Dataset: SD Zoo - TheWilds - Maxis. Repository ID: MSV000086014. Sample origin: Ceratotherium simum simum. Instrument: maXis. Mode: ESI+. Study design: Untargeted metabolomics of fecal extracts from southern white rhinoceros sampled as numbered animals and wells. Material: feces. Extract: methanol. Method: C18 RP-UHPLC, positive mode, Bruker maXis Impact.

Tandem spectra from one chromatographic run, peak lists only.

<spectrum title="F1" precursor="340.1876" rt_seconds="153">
<masses>123.0557 162.0927 180.1019 194.0812 195.1145 223.1079 224.1124 225.1175</masses>
<heights>11.6 4.6 12.2 2.4 2.4 100.0 10.8 2.1</heights>
</spectrum>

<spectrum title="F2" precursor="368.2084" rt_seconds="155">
<masses>83.0533 101.0592 110.0727 117.0570 135.0769 139.0413 147.0945 149.0605 153.1023 162.1321 178.1275 192.0882 204.1379 223.1212 232.1324 236.1311 237.1401 250.1460 268.1555 269.1619 279.1301 306.1734 324.1922 337.1888 338.2112 348.1450 366.2074 368.2070</masses>
<heights>2.2 2.6 3.5 2.4 2.4 2.1 4.0 2.9 2.1 2.6 2.2 2.2 4.5 15.1 6.8 4.1 3.8 6.8 15.2 3.5 2.5 4.5 5.2 2.4 2.3 2.3 2.5 100.0</heights>
</spectrum>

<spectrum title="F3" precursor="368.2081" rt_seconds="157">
<masses>101.0605 106.0685 110.0742 123.0668 134.0632 162.0562 162.1300 180.1019 204.1394 206.1163 210.1195 223.1206 224.1221 232.1343 233.1360 235.1156 236.1302 238.1364 250.1455 251.1496 268.1544 269.1590 278.1744 281.1488 306.1736 324.1950 337.1918 368.2078</masses>
<heights>5.4 1.9 4.6 2.2 2.1 2.9 2.1 1.9 4.5 1.8 2.7 10.3 2.2 12.8 2.5 1.7 2.6 1.8 8.6 2.7 19.8 3.0 3.0 1.9 3.8 5.9 5.6 100.0</heights>
</spectrum>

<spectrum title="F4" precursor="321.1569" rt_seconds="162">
<masses>84.0828 100.0788 123.0422 124.0433 135.0675 136.0660 149.0646 157.0761 164.0716 165.0549 185.0809 203.0936 204.0960 211.0877 212.0913 213.0599 217.0429 220.1049 221.1028 222.1071 223.0798 258.1704 260.1470 301.1213 303.1479 319.1290 319.1628 321.1552</masses>
<heights>5.2 6.0 5.8 5.0 5.0 6.3 5.2 6.6 5.6 5.4 9.4 100.0 10.7 14.5 5.9 5.1 5.3 5.3 31.5 8.0 5.0 6.2 5.6 9.3 6.1 7.1 13.7 69.7</heights>
</spectrum>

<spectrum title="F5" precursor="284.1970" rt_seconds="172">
<masses>94.0670 98.0608 110.0721 112.0770 123.0431 123.0617 123.0928 124.0958 130.0678 131.0025 135.0806 136.0769 149.0104 151.0422 154.1245 157.0979 161.0585 168.0631 169.0974 170.0551 170.1013 180.0827 180.1404 194.0638 212.0867 225.0521 225.0927 284.1987</masses>
<heights>8.2 2.1 2.6 2.5 3.1 2.2 28.9 3.7 3.7 2.7 2.4 2.7 2.3 3.3 4.5 2.6 2.1 2.3 100.0 2.9 11.2 3.4 2.2 2.1 2.1 2.2 2.3 4.5</heights>
</spectrum>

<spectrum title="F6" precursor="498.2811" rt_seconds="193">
<masses>84.0829 110.0730 112.0888 136.0631 137.0985 156.0781 157.0829 217.0464 238.0969 269.0790 288.1157 307.0570 319.1273 325.1107 418.2662 434.2675 435.2646 437.2299 452.2756 453.2742 454.2583 454.2980 455.2986 478.2586 480.2684 495.2418 496.2608 498.2819</masses>
<heights>1.9 15.7 1.9 2.1 1.5 18.3 1.6 1.5 1.8 2.1 1.6 2.1 1.8 2.7 1.8 4.2 1.5 1.8 25.8 7.4 1.8 4.5 3.1 1.5 6.2 9.5 5.8 100.0</heights>
</spectrum>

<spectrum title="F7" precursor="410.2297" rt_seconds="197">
<masses>81.0716 83.0613 84.0816 93.0470 95.0614 107.0863 110.0723 111.0752 112.0833 119.0876 121.0664 123.0443 131.0869 135.0771 136.0626 151.1170 156.0778 157.0800 159.1180 161.0656 173.1333 227.1240 333.1146 395.1944 408.2458 410.2298</masses>
<heights>2.0 2.5 2.2 2.3 3.5 2.8 100.0 7.7 2.2 2.3 2.5 2.7 2.5 2.2 5.3 2.5 96.3 5.7 2.7 2.3 2.9 5.0 2.1 2.5 3.3 32.5</heights>
</spectrum>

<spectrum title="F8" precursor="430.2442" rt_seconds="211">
<masses>81.0724 84.0833 99.0442 102.0926 115.0408 123.1168 149.0608 159.0658 160.0693 216.1233 217.1263 242.1399 288.1076 293.0796 305.1245 349.1988 385.0598 428.2478 430.2437</masses>
<heights>3.1 5.1 2.8 9.0 12.2 12.1 2.0 30.5 3.9 100.0 8.0 4.5 2.4 2.2 2.4 2.5 2.2 4.8 10.2</heights>
</spectrum>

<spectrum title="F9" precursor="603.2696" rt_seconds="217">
<masses>124.0756 130.0851 149.0617 209.0530 211.1329 227.0597 228.0639 245.0713 246.0720 263.0824 264.0817 265.0844 281.0893 285.1511 289.1368 307.1550 311.1426 353.1038 407.1228 415.1645 416.1691 417.1631 419.1630 433.1739 448.1891 601.2701</masses>
<heights>2.4 2.8 2.6 2.4 2.0 18.0 2.7 49.6 3.2 66.5 5.0 4.5 3.1 2.0 2.3 2.3 2.3 2.2 2.3 100.0 22.6 3.7 3.1 7.2 2.1 2.0</heights>
</spectrum>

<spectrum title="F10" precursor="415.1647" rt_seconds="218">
<masses>123.0423 124.0800 130.0853 133.0621 142.0858 149.0983 165.0668 166.0871 175.0770 209.0475 225.0818 227.0612 228.0665 245.0382 245.0721 246.0750 263.0784 311.0693 325.1618 333.0605 347.0771 351.2204 369.0647 387.0819 388.0793 412.2372 413.2140 413.2573</masses>
<heights>12.7 8.8 6.2 6.9 7.8 6.1 6.8 6.5 7.2 13.2 7.5 49.4 7.0 7.0 100.0 8.2 74.0 6.1 8.2 6.2 6.3 7.2 7.3 8.3 6.5 6.9 10.2 21.1</heights>
</spectrum>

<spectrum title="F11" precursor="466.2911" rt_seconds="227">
<masses>81.0711 95.0630 101.0608 107.0863 110.0387 110.0723 112.0875 123.0445 125.0972 133.0692 136.0624 137.0619 143.0744 147.1173 156.0780 157.0782 175.1143 196.1048 237.0952 398.0457 402.2618 403.1595 420.2844 448.2738 449.2483 463.2536 464.2719 466.2905</masses>
<heights>3.2 5.1 3.7 7.3 3.4 79.9 3.3 4.5 4.7 7.1 6.6 5.3 4.0 3.8 100.0 5.8 4.0 3.3 3.3 3.7 3.3 3.7 14.2 6.1 3.3 4.3 11.2 64.2</heights>
</spectrum>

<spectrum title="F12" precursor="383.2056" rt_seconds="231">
<masses>84.0826 110.0727 119.0889 120.0838 121.0662 129.0590 145.1039 173.0717 178.0896 179.0759 180.1040 187.0687 188.1154 209.0768 217.0343 246.0398 266.1810 283.0877 285.1558 292.0771 295.1198 301.0972 321.1680 363.2421 365.1976 381.1892 381.2439 383.2043</masses>
<heights>5.7 6.1 3.9 3.9 3.2 3.6 4.5 4.8 3.3 3.6 4.3 3.3 3.4 4.7 3.3 3.4 3.7 6.2 3.2 3.8 4.2 7.3 3.3 3.3 5.1 10.6 8.1 100.0</heights>
</spectrum>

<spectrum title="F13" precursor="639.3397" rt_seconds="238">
<masses>123.0438 127.0776 166.0870 170.0810 180.1043 208.0951 287.0997 333.0701 343.1661 344.1740 345.1819 346.1835 347.1922 369.2205 383.1755 385.1963 399.1663 452.2106 468.2241 469.2577 470.2645 471.2688 472.2762 512.2360 514.2556 515.2603 637.3266 639.3381</masses>
<heights>2.5 2.6 3.3 2.6 2.8 3.7 2.3 3.3 7.8 23.4 82.9 15.5 3.9 2.9 3.8 2.5 2.4 2.4 3.4 2.4 73.0 27.3 2.8 3.1 62.1 16.9 5.5 100.0</heights>
</spectrum>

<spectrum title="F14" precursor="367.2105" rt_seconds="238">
<masses>84.0805 95.0860 105.0713 107.0491 119.0853 121.0672 135.0792 137.0984 195.1007 208.0362 209.0497 213.1214 214.0988 222.1133 232.0951 232.1418 234.1485 237.1056 241.0761 248.1657 249.1476 251.0764 262.1805 309.1694 348.2074 365.1913 365.2370 367.2086</masses>
<heights>2.9 6.5 3.1 2.8 3.6 3.3 4.5 3.0 3.6 2.8 3.2 3.1 3.3 4.6 2.9 3.1 3.3 3.5 3.3 3.9 2.9 3.9 3.6 3.4 2.8 9.2 7.0 100.0</heights>
</spectrum>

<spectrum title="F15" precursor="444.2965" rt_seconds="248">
<masses>83.0531 100.0755 101.0607 112.0793 126.0918 136.0627 140.0689 142.0869 145.1030 149.0977 160.0978 161.1012 188.1286 193.1222 211.1331 240.1621 258.1710 259.1750 266.1757 272.1854 284.1847 291.1964 298.2031 302.1994 368.2818 408.2736 426.2845 427.2903</masses>
<heights>2.8 3.2 9.0 4.1 2.7 14.9 3.0 37.0 2.9 2.9 100.0 8.4 3.2 3.2 4.2 4.6 51.4 5.8 2.6 2.8 5.2 2.5 2.6 7.3 6.5 2.9 11.2 3.6</heights>
</spectrum>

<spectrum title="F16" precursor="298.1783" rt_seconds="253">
<masses>83.0866 108.0826 123.0837 124.0742 126.0911 134.1040 136.0752 149.0299 152.0727 157.1048 160.0793 166.0862 178.0878 179.0935 180.1018 211.1217 212.1308 213.1378 225.1409 227.1524 241.1747 253.1383 270.1434 271.1474 272.1447 285.1608 286.1666 296.1487</masses>
<heights>14.1 12.7 15.3 17.5 46.3 10.5 12.7 10.6 24.7 11.7 16.9 88.6 35.0 13.3 15.1 10.5 28.6 25.1 21.6 13.0 11.8 13.6 11.2 41.5 14.4 100.0 19.3 14.1</heights>
</spectrum>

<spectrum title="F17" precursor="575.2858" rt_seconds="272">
<masses>94.0659 123.0836 137.0594 140.0704 148.0770 149.0805 225.1057 237.1091 241.1710 268.1492 269.1320 285.1292 287.1379 288.1421 289.1590 290.1613 306.1621 335.1397 392.2176 423.1720 434.2062 435.2129 436.2273 555.3090 558.2954 572.2970 573.2474 573.3011</masses>
<heights>6.4 7.0 12.3 69.4 72.3 9.2 6.6 6.4 6.4 6.6 10.1 8.1 100.0 15.2 34.5 14.8 6.4 7.5 6.9 6.4 28.2 27.9 6.8 7.7 6.3 6.9 13.6 16.9</heights>
</spectrum>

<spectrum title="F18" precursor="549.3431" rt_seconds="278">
<masses>299.1758 300.1839 301.1880 302.1902 424.2615 425.2657 426.2716 549.3430</masses>
<heights>39.6 100.0 18.9 3.0 11.4 20.8 7.2 31.7</heights>
</spectrum>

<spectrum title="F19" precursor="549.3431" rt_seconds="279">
<masses>84.0822 107.0489 137.0590 145.1017 187.1512 253.1239 271.1433 277.1327 299.1204 299.1768 300.1844 301.1917 302.1640 302.1952 307.1928 309.1204 382.2300 400.2446 424.2607 425.2687 426.2733 427.2831 547.2872 547.3303 549.3450</masses>
<heights>2.3 2.1 2.6 2.5 2.0 3.0 2.1 2.2 2.2 46.5 100.0 26.8 2.5 4.7 2.2 2.2 2.7 2.3 9.6 24.1 12.7 2.2 6.1 7.1 33.0</heights>
</spectrum>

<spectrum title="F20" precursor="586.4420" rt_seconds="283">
<masses>123.0399 137.0238 142.1239 143.1272 147.1168 177.0543 180.1047 181.0867 185.1326 197.0758 209.0792 227.2138 244.2439 249.1504 269.1380 270.2208 279.1579 297.1297 309.1429 384.1883 508.4115 509.4153 526.4285 527.4266 565.2479 567.2689 579.2930 586.4421</masses>
<heights>8.8 7.9 11.2 6.6 6.9 5.6 10.2 6.7 5.8 6.1 6.8 6.3 6.5 5.7 6.1 6.7 7.1 6.8 5.6 6.8 23.4 13.7 21.7 10.3 5.5 6.4 5.9 100.0</heights>
</spectrum>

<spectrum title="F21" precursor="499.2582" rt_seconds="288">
<masses>105.0718 107.0863 125.0986 159.1175 173.1327 189.1620 193.0847 193.1179 231.0901 237.1070 251.0946 257.1083 269.1071 270.1087 273.1099 287.1167 288.1194 305.1284 306.1288 323.1370 368.2607 386.2677 391.3004 404.2819 481.2510 496.2655 497.2467 499.2523</masses>
<heights>6.2 4.7 3.9 3.8 4.4 4.8 4.0 3.9 3.7 7.2 13.4 4.7 36.9 5.1 9.7 61.5 10.7 100.0 9.7 10.2 5.7 15.1 4.3 10.7 3.5 3.5 6.7 9.5</heights>
</spectrum>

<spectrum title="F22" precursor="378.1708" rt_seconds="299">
<masses>103.0548 105.0701 107.0483 118.0651 119.0872 130.0658 131.0675 132.0837 140.9999 147.0808 154.0696 159.1211 170.0598 171.0816 199.0802 237.1103 249.1301 346.2351 359.2153 360.1609 376.2224</masses>
<heights>3.7 2.0 3.3 2.0 2.5 100.0 12.8 2.6 2.0 2.6 2.2 2.4 9.5 12.4 3.4 2.9 2.7 3.1 2.2 3.8 2.1</heights>
</spectrum>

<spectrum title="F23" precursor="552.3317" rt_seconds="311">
<masses>107.0486 109.1031 121.1028 147.0444 157.1040 209.0791 215.1359 225.0858 237.1123 255.0676 265.0778 291.1998 293.1622 295.1571 299.0884 311.1432 365.2368 386.2667 425.2627 533.3623 534.3198 535.3246 536.3331 538.1685 549.3777 550.3193 550.3735 552.3317</masses>
<heights>2.6 2.8 4.0 2.8 2.7 2.6 2.6 3.0 5.2 2.6 3.1 3.1 2.9 3.6 7.3 2.9 2.7 4.1 3.1 2.8 40.1 14.6 4.1 2.8 7.0 3.4 6.3 100.0</heights>
</spectrum>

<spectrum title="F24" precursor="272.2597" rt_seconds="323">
<masses>70.0676 86.0619 88.0759 91.0590 100.0760 106.0841 119.0866 123.0892 135.0857 141.0718 155.0720 157.0144 171.0373 189.0464 197.0584 254.2480 255.2516 256.2565 272.2594</masses>
<heights>5.1 10.8 2.8 2.8 23.7 3.1 3.2 3.4 3.3 4.2 3.2 3.1 3.9 3.1 2.9 100.0 17.0 6.7 27.4</heights>
</spectrum>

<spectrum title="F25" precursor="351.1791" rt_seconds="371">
<masses>81.0722 95.0880 137.0578 177.0930 179.0682 181.0864 213.0666 223.0933 235.0940 235.1322 237.1081 241.0535 293.1394 295.1495 297.0404 298.0444 349.1629 351.1797</masses>
<heights>3.4 6.3 3.4 4.3 4.6 3.5 3.8 5.1 9.6 3.7 4.0 3.6 11.9 3.8 100.0 14.5 3.3 5.0</heights>
</spectrum>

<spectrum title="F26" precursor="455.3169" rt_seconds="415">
<masses>95.0841 119.0874 121.0651 121.1034 123.0422 123.0839 135.1162 137.0978 139.0802 145.1044 147.1163 149.0977 159.1183 165.0891 175.1511 185.1325 189.1664 201.1630 209.0826 223.0954 237.1144 253.1187 253.1967 267.1209 399.3292 400.3363 437.3012 453.2520</masses>
<heights>36.3 57.2 42.8 59.7 100.0 79.2 57.2 42.8 43.9 52.9 36.0 56.1 73.0 38.1 44.6 97.9 59.4 34.9 70.5 84.5 44.6 33.4 41.7 36.7 76.3 45.0 35.6 44.2</heights>
</spectrum>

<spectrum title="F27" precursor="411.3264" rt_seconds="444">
<masses>95.0858 109.1034 119.0858 133.0666 133.1022 135.1191 147.0813 147.1184 149.1328 159.1185 161.1328 175.1129 175.1504 187.1487 189.1286 189.1643 201.1269 203.1444 203.1810 204.1486 215.1431 217.1599 218.1618 237.1116 243.1762 368.2717 369.2775 411.3259</masses>
<heights>1.8 1.2 1.3 1.3 1.7 1.3 1.3 2.9 1.4 1.2 2.3 3.4 2.1 1.4 4.4 3.1 1.1 15.4 2.0 2.8 1.4 12.4 2.5 1.3 1.1 2.2 1.3 100.0</heights>
</spectrum>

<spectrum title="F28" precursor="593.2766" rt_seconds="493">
<masses>123.0416 155.0671 197.0794 198.0785 209.0798 209.1204 237.1117 283.1057 295.1536 311.1474 323.1511 327.1420 447.2165 460.2218 461.2348 462.2348 506.2220 507.2304 533.2552 534.2564 535.2665 536.2764 547.2793 565.2746 566.2514 591.2908 591.3726 593.2763</masses>
<heights>3.3 1.9 2.3 1.8 2.5 2.0 4.0 1.8 1.8 4.1 2.4 2.7 2.3 3.0 3.3 1.8 2.4 2.4 21.9 9.4 5.9 1.8 1.8 2.3 1.8 2.2 2.0 100.0</heights>
</spectrum>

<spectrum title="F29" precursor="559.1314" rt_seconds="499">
<masses>123.0445 123.0826 137.0578 165.0885 181.0817 182.0864 193.0846 195.0979 196.1090 197.0786 228.0504 235.1332 237.1094 239.1261 251.1312 253.1033 253.1546 279.1244 281.1385 293.1722 295.1544 301.2108 309.1676 329.1556 353.1935 356.0668 357.0704 559.1312</masses>
<heights>11.1 4.9 5.7 3.9 8.5 4.6 7.1 8.1 4.5 3.9 3.7 4.3 10.8 4.9 3.8 3.6 3.8 4.6 4.7 4.3 11.1 3.8 4.9 5.4 3.9 3.8 6.0 100.0</heights>
</spectrum>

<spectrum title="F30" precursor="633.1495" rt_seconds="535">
<masses>123.0431 137.0576 165.0535 179.0701 184.8899 197.0789 209.0800 211.0955 223.0639 225.0579 226.9527 227.0414 237.1112 239.1277 247.0974 253.1057 255.1213 271.1145 295.1568 329.1573 337.1623 341.1618 357.0673 369.1825 387.1854 630.4675 631.3198 633.1491</masses>
<heights>18.8 10.5 5.9 9.0 8.5 8.4 9.3 5.2 4.8 7.5 5.6 4.7 7.5 4.7 4.8 4.9 6.7 6.2 11.9 9.8 4.8 6.1 8.1 5.3 6.0 4.9 4.9 100.0</heights>
</spectrum>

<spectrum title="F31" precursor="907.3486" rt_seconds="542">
<masses>123.0418 181.0823 226.9524 237.1104 270.1037 293.1726 323.1472 351.1768 907.3540</masses>
<heights>6.1 4.5 9.5 5.2 4.1 4.1 5.6 5.4 100.0</heights>
</spectrum>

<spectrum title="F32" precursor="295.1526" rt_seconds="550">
<masses>123.0426 123.0830 137.0564 179.0681 180.0711 195.1004 221.1174 223.0938 233.1154 235.0941 236.0978 236.1362 237.0792 237.1103 238.1165 293.1374 295.1524</masses>
<heights>17.8 7.0 13.1 100.0 5.6 29.9 7.0 5.3 6.2 28.6 9.2 5.7 5.4 73.1 14.8 15.2 21.5</heights>
</spectrum>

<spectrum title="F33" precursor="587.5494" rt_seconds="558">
<masses>123.0405 137.0590 139.0749 163.0722 179.0674 179.1066 181.0873 184.8894 195.1001 197.0790 209.0779 211.0980 223.1006 237.1093 238.1142 251.0911 251.1292 253.0945 255.1195 281.1342 285.1381 295.1183 311.1426 323.1486 329.1563 381.1870 585.2994 587.5477</masses>
<heights>9.3 10.5 3.0 2.6 3.9 4.7 11.6 3.0 5.1 4.7 5.7 6.6 2.6 11.4 4.3 5.9 7.6 2.6 3.9 3.1 5.0 2.6 5.7 4.7 5.1 2.9 3.2 100.0</heights>
</spectrum>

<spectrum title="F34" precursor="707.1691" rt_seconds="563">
<masses>123.0426 137.0575 179.1050 193.0854 195.0966 197.0777 209.0799 223.0970 226.9511 237.1075 251.1278 253.1058 255.1207 267.1225 271.1134 295.1527 323.1494 325.1638 329.1612 353.1621 363.1822 367.1823 369.1799 385.1752 387.2006 401.1826 423.2287 707.1702</masses>
<heights>7.7 4.0 2.6 6.8 3.9 5.5 3.9 3.8 4.2 4.9 3.5 3.2 4.6 2.9 3.6 3.3 6.5 3.3 4.6 3.1 3.5 2.7 2.6 2.5 2.8 3.4 2.8 100.0</heights>
</spectrum>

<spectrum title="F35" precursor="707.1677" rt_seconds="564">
<masses>123.0425 137.0582 163.0720 179.1020 181.0817 193.0867 195.1031 197.0805 209.0779 223.0643 237.1114 255.1275 279.1191 293.1355 295.1521 311.1441 323.1485 351.1820 351.2098 359.1711 361.0208 369.1830 371.1681 385.1824 387.2001 705.3750 705.5188 707.1678</masses>
<heights>2.4 5.0 2.4 2.4 4.6 5.0 3.7 5.1 2.6 2.9 6.1 2.8 2.6 2.7 3.6 4.9 3.7 2.6 2.5 3.5 2.2 2.3 2.5 3.5 2.3 5.0 2.8 100.0</heights>
</spectrum>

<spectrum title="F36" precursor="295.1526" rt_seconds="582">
<masses>111.0810 113.0607 123.0428 125.0202 137.0574 158.9635 163.0730 165.0894 179.0684 180.0726 181.0788 183.0633 195.0990 223.0950 235.0945 235.1317 236.0952 237.1097 238.1137 293.1356 293.1772 295.1499</masses>
<heights>3.2 2.8 20.1 2.5 5.9 6.3 5.7 4.0 100.0 11.8 5.8 3.3 20.4 4.1 15.1 8.6 2.6 89.3 12.6 11.7 5.7 20.0</heights>
</spectrum>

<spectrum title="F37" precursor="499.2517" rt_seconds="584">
<masses>121.0615 123.0425 137.0587 158.9640 177.0883 179.0676 179.1041 181.0858 184.8874 193.0865 195.0990 197.0786 205.0822 209.0784 235.1316 237.1102 251.1261 255.1238 265.1043 267.1213 293.1761 295.1525 309.1653 311.1456 325.1590 351.1799 369.1871 497.2686</masses>
<heights>18.1 59.1 53.2 16.2 14.9 34.7 21.3 63.8 15.4 25.5 53.5 28.1 14.1 23.6 29.5 100.0 22.7 19.7 15.8 24.5 15.6 47.1 22.7 15.6 17.2 14.1 22.2 25.5</heights>
</spectrum>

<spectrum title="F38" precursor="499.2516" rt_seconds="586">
<masses>121.0633 123.0433 137.0588 164.0805 179.0697 181.0840 193.0833 195.0995 197.0775 209.0780 223.0957 235.1305 237.1095 239.1236 251.1299 253.1429 255.1207 267.1213 293.1350 293.1801 295.1516 309.1674 311.1414 325.1598 369.1911 497.2371 497.2734 499.2585</masses>
<heights>20.0 100.0 27.1 17.4 37.4 44.4 33.5 60.7 35.5 21.8 31.6 40.8 90.9 16.2 26.6 21.8 15.1 16.0 18.0 17.1 47.3 28.7 20.5 21.6 19.2 18.5 19.5 22.1</heights>
</spectrum>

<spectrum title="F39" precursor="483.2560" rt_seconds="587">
<masses>123.0424 137.0582 163.0732 177.0923 179.0688 179.1059 181.0845 193.0842 195.1005 197.0795 209.0801 223.0949 235.1310 237.1112 251.0881 251.1263 253.1403 293.1365 295.1494 309.1355 309.1645 311.1456 311.1836 351.1762 353.1938 481.2469 481.2735 483.2535</masses>
<heights>40.5 24.1 15.4 14.5 32.7 11.8 33.5 27.3 26.7 17.7 28.1 30.0 17.0 100.0 13.9 18.7 17.7 13.8 41.8 13.3 14.0 12.5 13.3 17.9 18.5 18.4 18.1 26.5</heights>
</spectrum>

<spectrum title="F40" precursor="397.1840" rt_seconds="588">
<masses>121.0642 123.0426 134.0964 163.0757 165.0905 177.0932 179.0669 181.0858 193.0836 195.0999 197.0795 205.0827 207.1002 209.0781 210.0830 211.0917 223.0952 223.1329 224.0982 237.1096 249.1046 251.1266 255.1233 267.1239 394.3489 395.1722 395.2123 395.3519</masses>
<heights>18.1 21.2 17.9 7.7 6.4 5.9 15.1 11.2 16.4 11.7 7.1 8.3 7.1 52.6 8.9 7.7 27.4 6.3 6.4 32.6 7.7 11.5 6.3 10.6 100.0 9.4 10.3 51.5</heights>
</spectrum>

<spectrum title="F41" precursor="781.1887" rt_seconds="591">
<masses>123.0411 137.0566 138.0681 163.0754 179.1093 181.0857 191.0684 193.0865 195.1011 197.0781 209.0790 226.9541 251.1266 253.1060 255.1202 293.1351 295.1496 311.1451 325.1626 329.1589 351.1778 365.1935 367.1722 369.1946 381.1877 425.2063 779.3897 781.1852</masses>
<heights>10.3 10.6 5.8 5.6 5.8 9.1 5.5 8.2 19.5 6.0 9.5 8.4 7.9 8.4 7.9 5.5 5.5 9.9 7.6 12.0 5.3 6.6 6.7 8.2 5.3 7.4 5.4 100.0</heights>
</spectrum>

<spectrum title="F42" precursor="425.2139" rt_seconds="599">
<masses>123.0425 137.0572 151.0752 163.0721 177.0893 179.0677 181.0839 183.0645 193.0864 195.1003 197.0775 209.0778 221.1162 223.0918 235.1325 237.1100 238.1136 239.0914 251.0876 253.1418 265.1043 267.1205 277.1474 293.1334 295.1512 423.1974 423.2355 425.2125</masses>
<heights>34.1 17.3 11.3 11.5 15.4 46.3 23.5 13.4 20.2 41.9 10.9 12.2 10.9 14.3 17.4 100.0 12.3 9.5 12.3 13.1 9.6 11.4 10.1 9.0 31.4 15.4 19.3 22.7</heights>
</spectrum>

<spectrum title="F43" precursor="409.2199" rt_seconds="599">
<masses>123.0427 137.0578 163.0712 177.0907 179.0699 179.1039 181.0860 191.0704 193.0859 195.0992 205.0456 205.0844 209.0762 221.1139 223.0926 235.1289 237.1098 238.1179 291.1588 293.1371 295.1541 335.1792 349.1641 349.1983 351.1784 352.1870 407.2030 409.2195</masses>
<heights>27.8 9.8 8.1 12.8 43.7 10.4 7.2 6.5 15.7 21.4 5.8 7.5 8.8 6.5 20.5 17.9 100.0 9.6 7.8 7.3 8.1 8.1 10.4 9.9 15.4 9.3 18.9 29.6</heights>
</spectrum>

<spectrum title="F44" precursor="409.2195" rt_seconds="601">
<masses>123.0431 137.0592 153.0519 163.0745 177.0899 179.0682 179.1032 181.0843 193.0817 195.1010 207.1016 209.0764 221.1143 223.0954 235.1309 237.1100 238.1149 261.1498 277.1419 279.1532 291.1558 293.1386 295.1505 349.1671 349.1960 351.1776 407.2028 409.2225</masses>
<heights>30.9 8.8 8.2 10.0 9.2 67.2 19.4 11.6 16.7 23.2 8.8 8.7 9.8 26.8 12.2 100.0 11.4 12.2 13.6 9.2 10.0 12.9 10.5 16.0 16.6 42.1 27.7 34.3</heights>
</spectrum>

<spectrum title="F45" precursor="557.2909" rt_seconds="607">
<masses>121.0644 123.0420 137.0563 139.0750 151.0751 179.0671 181.0838 193.0844 195.0984 197.0779 209.0789 211.0952 221.1155 223.0925 235.1311 237.1101 239.0869 251.1266 255.1198 267.1209 269.1365 295.1538 309.1281 311.1463 367.2151 369.1903 555.2870 557.2883</masses>
<heights>17.4 41.4 23.5 17.9 15.4 19.6 76.5 34.0 46.5 35.8 22.0 15.3 19.1 36.6 21.1 100.0 16.1 24.2 29.5 31.4 15.4 49.8 21.9 40.9 15.9 15.5 23.1 25.3</heights>
</spectrum>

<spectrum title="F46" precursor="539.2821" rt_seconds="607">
<masses>123.0419 165.0515 177.0885 179.0693 179.1037 181.0836 193.0844 195.0998 197.0765 209.0826 223.0961 235.1305 237.1099 251.1253 282.2810 293.1363 295.1508 296.1565 307.1512 309.1649 311.1481 351.1772 353.1953 365.1969 409.2172 537.2623 537.3032 539.2802</masses>
<heights>67.1 19.4 18.1 26.0 17.4 28.7 21.1 39.5 22.8 20.1 15.6 35.6 100.0 21.4 18.9 22.6 71.4 16.6 15.1 14.5 16.6 21.0 16.8 14.9 16.5 32.5 27.5 37.7</heights>
</spectrum>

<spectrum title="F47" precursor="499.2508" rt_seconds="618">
<masses>123.0424 137.0581 165.0522 177.0898 179.0683 181.0842 183.0623 193.0835 195.0988 197.0797 209.0787 211.0950 221.1126 223.0941 235.1310 237.1090 238.1127 251.1252 253.1018 255.1198 267.1214 295.1501 309.1668 311.1479 369.1866 497.2363 497.2657 499.2525</masses>
<heights>100.0 48.2 21.7 28.6 79.2 88.7 23.5 42.3 51.4 50.6 36.5 19.6 23.6 29.4 46.9 87.9 20.9 37.1 19.1 35.0 19.3 60.0 28.2 39.4 29.2 20.0 24.4 33.9</heights>
</spectrum>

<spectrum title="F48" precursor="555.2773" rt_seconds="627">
<masses>90.9762 123.0424 137.0575 163.0713 177.0885 179.0686 179.1053 181.0835 193.0822 195.0984 197.0781 223.0936 235.1298 237.1095 239.1245 251.1249 253.1029 255.1195 267.1202 293.1688 295.1513 307.1494 309.1657 311.1464 325.1621 369.1833 553.2962 555.2746</masses>
<heights>16.8 100.0 36.1 17.0 21.6 28.8 22.6 60.6 22.2 46.1 20.6 32.3 18.2 66.5 17.8 44.6 15.8 19.6 25.3 21.5 52.2 16.0 21.0 35.8 23.5 15.9 41.1 22.8</heights>
</spectrum>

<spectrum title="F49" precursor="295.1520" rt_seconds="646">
<masses>90.9772 123.0435 123.0838 137.0559 158.9643 165.0879 179.0686 180.0719 181.0836 183.0605 195.0982 205.0844 207.1016 221.1136 223.0936 235.0944 235.1326 236.0991 237.1102 238.1123 293.1359 293.1759 295.1521</masses>
<heights>12.3 13.5 2.2 7.8 8.6 2.4 95.4 4.4 5.2 3.4 21.0 4.0 3.8 6.6 3.2 12.9 7.2 2.6 100.0 6.3 10.2 3.3 24.2</heights>
</spectrum>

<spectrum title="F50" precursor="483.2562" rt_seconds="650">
<masses>121.0635 123.0423 137.0588 163.0739 177.0904 179.0685 179.1045 181.0834 193.0859 195.1013 197.0805 209.0801 209.1178 221.1158 223.0940 235.1316 237.1099 238.1126 251.1251 253.1437 293.1351 295.1521 296.1590 309.1302 351.1740 353.1976 481.2664 483.2617</masses>
<heights>12.3 51.3 20.4 12.0 18.7 36.3 12.9 43.2 28.2 33.9 20.9 17.2 14.7 13.3 14.0 22.8 100.0 13.3 32.4 10.6 12.4 53.8 10.6 11.0 15.5 16.9 14.3 18.6</heights>
</spectrum>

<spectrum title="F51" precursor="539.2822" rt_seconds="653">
<masses>123.0426 137.0609 163.0741 177.0878 179.0675 181.0844 193.0838 195.0995 200.9523 209.0808 211.0959 219.0996 223.0938 235.0975 235.1318 237.1095 251.1236 265.1028 277.1422 279.1552 293.1353 295.1510 307.1534 309.1662 311.1477 351.1782 537.2747 539.2842</masses>
<heights>54.1 19.1 26.0 16.4 42.3 56.4 27.0 42.0 24.0 24.9 28.9 14.9 32.1 21.9 23.7 100.0 42.7 16.7 26.3 15.5 16.5 64.2 15.2 31.6 19.4 25.6 21.5 35.8</heights>
</spectrum>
